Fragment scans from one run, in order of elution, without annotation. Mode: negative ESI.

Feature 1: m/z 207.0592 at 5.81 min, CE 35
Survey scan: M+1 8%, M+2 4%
strong (>30%): 173.085 161.040 74.059
medium (5-30%): 163.035 189.162

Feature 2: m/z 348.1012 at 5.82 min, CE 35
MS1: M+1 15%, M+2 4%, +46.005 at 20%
strong (>30%): 207.054 304.047

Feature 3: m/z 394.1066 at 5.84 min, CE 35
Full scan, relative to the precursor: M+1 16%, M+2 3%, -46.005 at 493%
strong (>30%): 218.951 349.331
medium (5-30%): 350.151 207.148

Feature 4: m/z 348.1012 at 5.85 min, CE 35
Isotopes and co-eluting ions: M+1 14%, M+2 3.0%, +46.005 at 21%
strong (>30%): 207.073 304.021

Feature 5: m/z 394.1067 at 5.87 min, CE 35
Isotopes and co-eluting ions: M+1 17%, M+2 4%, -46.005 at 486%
strong (>30%): 347.878 219.744 217.990 279.880 296.908 218.947

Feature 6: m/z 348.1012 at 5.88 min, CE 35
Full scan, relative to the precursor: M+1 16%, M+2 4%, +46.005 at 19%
strong (>30%): 207.089 304.068

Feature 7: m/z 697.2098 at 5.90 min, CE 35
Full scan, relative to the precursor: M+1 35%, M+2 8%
strong (>30%): 347.868 207.130
medium (5-30%): 304.208 618.793 653.093 593.037 541.077 638.722
weak (<5%): 678.736 537.908 582.200 460.268 637.049

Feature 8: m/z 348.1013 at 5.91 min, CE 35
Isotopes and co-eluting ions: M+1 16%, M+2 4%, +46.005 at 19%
strong (>30%): 207.066 304.112

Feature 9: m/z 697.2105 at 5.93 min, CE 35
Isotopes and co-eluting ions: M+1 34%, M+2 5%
strong (>30%): 347.784 207.085 304.251
medium (5-30%): 619.055 592.776 653.050
weak (<5%): 561.595 638.998 582.887 538.240 540.684 244.154 482.213

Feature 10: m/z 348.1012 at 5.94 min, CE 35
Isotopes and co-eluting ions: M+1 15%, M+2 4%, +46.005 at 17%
strong (>30%): 207.067 304.035

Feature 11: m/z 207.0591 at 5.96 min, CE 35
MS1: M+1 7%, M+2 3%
strong (>30%): 173.146 161.071 73.992
medium (5-30%): 163.092 189.118
weak (<5%): 178.819

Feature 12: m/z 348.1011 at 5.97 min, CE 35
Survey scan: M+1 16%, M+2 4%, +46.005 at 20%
strong (>30%): 207.061 304.048

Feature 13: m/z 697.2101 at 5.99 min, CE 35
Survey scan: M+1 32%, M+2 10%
strong (>30%): 347.850 304.118 207.017
medium (5-30%): 592.894 619.033 582.109 270.029 537.709 460.241 286.847 653.162 638.953 538.420 494.344

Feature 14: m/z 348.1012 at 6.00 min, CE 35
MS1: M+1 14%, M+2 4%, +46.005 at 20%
strong (>30%): 207.058 304.039

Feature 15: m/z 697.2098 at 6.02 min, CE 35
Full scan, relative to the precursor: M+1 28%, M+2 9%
strong (>30%): 347.914 207.128 593.022
medium (5-30%): 304.115 346.862 494.242 538.091 653.295
weak (<5%): 619.326 639.201 353.269 540.604 348.800 616.831

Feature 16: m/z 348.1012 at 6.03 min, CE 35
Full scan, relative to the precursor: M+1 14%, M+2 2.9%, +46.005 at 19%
strong (>30%): 207.038 304.137

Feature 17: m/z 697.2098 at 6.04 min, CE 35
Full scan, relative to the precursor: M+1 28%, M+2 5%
strong (>30%): 348.065 207.081 304.052
medium (5-30%): 619.150 593.014 287.078 347.227 653.219 582.230 643.906 575.196
weak (<5%): 559.000 463.907 662.770

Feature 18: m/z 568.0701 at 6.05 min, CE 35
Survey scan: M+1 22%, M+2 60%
strong (>30%): 348.057 347.420 207.060 304.077
medium (5-30%): 219.162
weak (<5%): 388.019 549.219

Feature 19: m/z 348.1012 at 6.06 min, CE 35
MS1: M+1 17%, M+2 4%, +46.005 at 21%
strong (>30%): 207.041 304.068

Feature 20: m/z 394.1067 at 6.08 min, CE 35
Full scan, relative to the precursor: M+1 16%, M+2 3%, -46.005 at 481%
strong (>30%): 347.834 293.203
medium (5-30%): 350.108 187.983 337.210 349.314

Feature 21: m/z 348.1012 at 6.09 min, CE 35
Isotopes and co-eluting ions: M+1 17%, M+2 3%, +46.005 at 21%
strong (>30%): 207.069 304.071

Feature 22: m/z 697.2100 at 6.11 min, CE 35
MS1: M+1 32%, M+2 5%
strong (>30%): 347.971 207.140 304.086
medium (5-30%): 618.939 592.905 652.953 480.971 638.810 514.999 582.000
weak (<5%): 526.494 538.360 470.026 478.244

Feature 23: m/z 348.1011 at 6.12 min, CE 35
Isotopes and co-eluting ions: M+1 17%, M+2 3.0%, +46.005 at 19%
strong (>30%): 207.052 304.059

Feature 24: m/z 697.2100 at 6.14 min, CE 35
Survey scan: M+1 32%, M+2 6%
strong (>30%): 347.764 207.165
medium (5-30%): 304.125 593.061 619.145 347.036 537.966 652.656
weak (<5%): 494.513 549.393 562.819 653.269 470.122 503.795

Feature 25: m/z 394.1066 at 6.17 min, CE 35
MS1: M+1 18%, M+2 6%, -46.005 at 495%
strong (>30%): 347.838
medium (5-30%): 173.979 349.671 357.365

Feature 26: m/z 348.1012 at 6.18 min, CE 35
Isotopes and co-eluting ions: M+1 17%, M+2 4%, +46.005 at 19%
strong (>30%): 207.080 304.052

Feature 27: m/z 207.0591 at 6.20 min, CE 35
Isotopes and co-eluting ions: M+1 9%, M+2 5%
strong (>30%): 173.078 160.987 73.980
medium (5-30%): 163.063 189.067
weak (<5%): 133.972 179.151 164.112 84.117

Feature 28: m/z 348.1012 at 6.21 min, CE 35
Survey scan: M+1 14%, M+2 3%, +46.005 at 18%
strong (>30%): 207.098 304.110

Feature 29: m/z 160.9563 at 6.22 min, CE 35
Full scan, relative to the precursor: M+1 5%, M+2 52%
strong (>30%): 124.993 131.108 88.948
medium (5-30%): 97.073 85.083 117.080 113.055 143.081
weak (<5%): 82.936 59.053 101.036 80.946 98.990 140.997

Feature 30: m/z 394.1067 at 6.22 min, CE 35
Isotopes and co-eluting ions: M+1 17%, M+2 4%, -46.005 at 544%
strong (>30%): 347.751
medium (5-30%): 269.828

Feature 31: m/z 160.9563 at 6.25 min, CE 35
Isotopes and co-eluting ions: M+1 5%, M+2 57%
strong (>30%): 124.977 130.951
medium (5-30%): 89.012 85.018 97.007 99.080 143.092
weak (<5%): 100.999 114.957 133.083 83.101 80.965

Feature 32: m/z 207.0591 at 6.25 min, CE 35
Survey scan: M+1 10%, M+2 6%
strong (>30%): 173.147 161.018 74.077
medium (5-30%): 163.034 189.145
weak (<5%): 134.171

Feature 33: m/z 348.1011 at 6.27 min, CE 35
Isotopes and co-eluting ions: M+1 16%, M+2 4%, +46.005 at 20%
strong (>30%): 207.046 304.029

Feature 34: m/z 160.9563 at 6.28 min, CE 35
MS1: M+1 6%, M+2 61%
strong (>30%): 124.988 131.070
medium (5-30%): 97.025 88.994 117.154 113.147 143.064 87.076
weak (<5%): 98.985 83.025 128.857

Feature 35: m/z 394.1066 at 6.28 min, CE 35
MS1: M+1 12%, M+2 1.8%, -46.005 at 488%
strong (>30%): 347.802
medium (5-30%): 310.841 296.172 316.355 350.985 207.126

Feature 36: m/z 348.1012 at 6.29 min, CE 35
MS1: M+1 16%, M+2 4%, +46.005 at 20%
strong (>30%): 207.108 304.046

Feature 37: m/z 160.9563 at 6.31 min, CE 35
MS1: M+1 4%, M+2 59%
strong (>30%): 124.962
medium (5-30%): 131.153 97.131 117.121 89.042 143.049 114.979 85.025 144.984 71.029 112.865

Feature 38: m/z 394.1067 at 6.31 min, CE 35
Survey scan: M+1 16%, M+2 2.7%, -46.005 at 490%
strong (>30%): 347.967
medium (5-30%): 377.062

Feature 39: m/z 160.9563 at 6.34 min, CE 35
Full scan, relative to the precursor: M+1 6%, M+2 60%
strong (>30%): 124.977 131.033
medium (5-30%): 89.070 84.943 101.060 71.055 99.064
weak (<5%): 113.101 114.900 83.067 132.986 116.988 74.962

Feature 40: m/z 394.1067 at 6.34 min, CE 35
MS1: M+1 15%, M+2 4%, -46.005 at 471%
strong (>30%): 347.918
medium (5-30%): 301.736 371.953 219.892

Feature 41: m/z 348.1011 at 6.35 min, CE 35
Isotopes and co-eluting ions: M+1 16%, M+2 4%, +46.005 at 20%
strong (>30%): 207.061 304.030

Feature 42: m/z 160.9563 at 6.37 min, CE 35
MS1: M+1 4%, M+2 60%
strong (>30%): 124.943 130.996 97.022
medium (5-30%): 88.995 85.079 101.041 59.035 99.090 143.052 113.116 71.090
weak (<5%): 117.136 141.104 133.085

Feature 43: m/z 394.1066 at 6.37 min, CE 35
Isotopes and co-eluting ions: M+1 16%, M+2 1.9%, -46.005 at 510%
strong (>30%): 348.032
medium (5-30%): 323.189 337.232 325.080 136.822

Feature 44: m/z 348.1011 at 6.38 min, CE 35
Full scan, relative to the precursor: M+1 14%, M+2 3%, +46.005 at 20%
strong (>30%): 207.035 304.045

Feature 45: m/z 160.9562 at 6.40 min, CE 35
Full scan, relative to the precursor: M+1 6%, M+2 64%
strong (>30%): 125.031 131.084 85.029
medium (5-30%): 89.063 97.050 117.050 71.063 143.127 58.944 113.032 99.052
weak (<5%): 87.025 80.977 102.849

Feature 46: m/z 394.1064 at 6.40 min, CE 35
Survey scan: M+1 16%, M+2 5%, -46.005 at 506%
strong (>30%): 348.022
medium (5-30%): 349.992 220.942

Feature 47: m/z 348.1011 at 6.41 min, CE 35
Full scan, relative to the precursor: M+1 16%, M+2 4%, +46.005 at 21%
strong (>30%): 207.079 304.106

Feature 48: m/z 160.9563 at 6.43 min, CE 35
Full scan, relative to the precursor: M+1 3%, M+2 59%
strong (>30%): 125.038 130.979
medium (5-30%): 89.017 85.070 97.107 143.121 101.119 116.885 87.041 112.935 83.066
weak (<5%): 141.037 69.085

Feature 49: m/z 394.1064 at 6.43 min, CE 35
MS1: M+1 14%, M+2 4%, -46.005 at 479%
strong (>30%): 348.184 347.494
medium (5-30%): 174.243

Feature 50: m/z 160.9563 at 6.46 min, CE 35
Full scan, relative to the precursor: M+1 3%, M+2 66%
strong (>30%): 125.045 131.148
medium (5-30%): 89.041 97.033 99.107 85.113 143.126
weak (<5%): 101.101 129.074 83.059 133.001

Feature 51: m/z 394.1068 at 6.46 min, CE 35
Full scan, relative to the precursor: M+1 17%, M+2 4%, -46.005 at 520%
strong (>30%): 348.068 371.957 350.067 348.830
medium (5-30%): 347.331 219.955 337.276 252.182

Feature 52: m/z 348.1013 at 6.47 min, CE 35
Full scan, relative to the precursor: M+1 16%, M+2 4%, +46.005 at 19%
strong (>30%): 207.155 304.061

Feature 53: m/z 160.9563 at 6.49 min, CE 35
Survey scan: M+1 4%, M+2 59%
strong (>30%): 125.022 131.067
medium (5-30%): 88.976 97.077 85.014 99.057 142.962 117.118 133.060 129.116
weak (<5%): 112.949 141.038 101.085 70.970

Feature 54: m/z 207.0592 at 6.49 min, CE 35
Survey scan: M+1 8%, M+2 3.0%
strong (>30%): 173.086 161.080 73.976 163.057
medium (5-30%): 189.143
weak (<5%): 72.093 178.907 134.048

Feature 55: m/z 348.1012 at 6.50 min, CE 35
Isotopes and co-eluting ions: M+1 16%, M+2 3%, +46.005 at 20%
strong (>30%): 207.068 304.027

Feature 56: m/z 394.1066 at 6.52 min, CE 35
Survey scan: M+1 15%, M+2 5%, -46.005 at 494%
strong (>30%): 347.819
medium (5-30%): 207.072 218.989 372.086 277.183

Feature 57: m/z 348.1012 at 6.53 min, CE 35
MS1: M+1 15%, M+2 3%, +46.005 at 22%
strong (>30%): 207.049 304.070

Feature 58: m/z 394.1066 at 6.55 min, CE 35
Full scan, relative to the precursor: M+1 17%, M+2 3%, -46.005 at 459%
strong (>30%): 347.688 349.953 333.854 372.153 326.176
medium (5-30%): 359.901 376.839 337.123

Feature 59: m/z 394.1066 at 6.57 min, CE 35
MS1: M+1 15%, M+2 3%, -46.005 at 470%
strong (>30%): 347.952
medium (5-30%): 353.828 331.063 350.091 207.198

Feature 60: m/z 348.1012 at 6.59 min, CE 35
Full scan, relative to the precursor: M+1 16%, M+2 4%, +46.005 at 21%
strong (>30%): 207.056 304.046

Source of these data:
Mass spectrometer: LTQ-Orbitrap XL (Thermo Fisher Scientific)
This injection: blank injection
Study: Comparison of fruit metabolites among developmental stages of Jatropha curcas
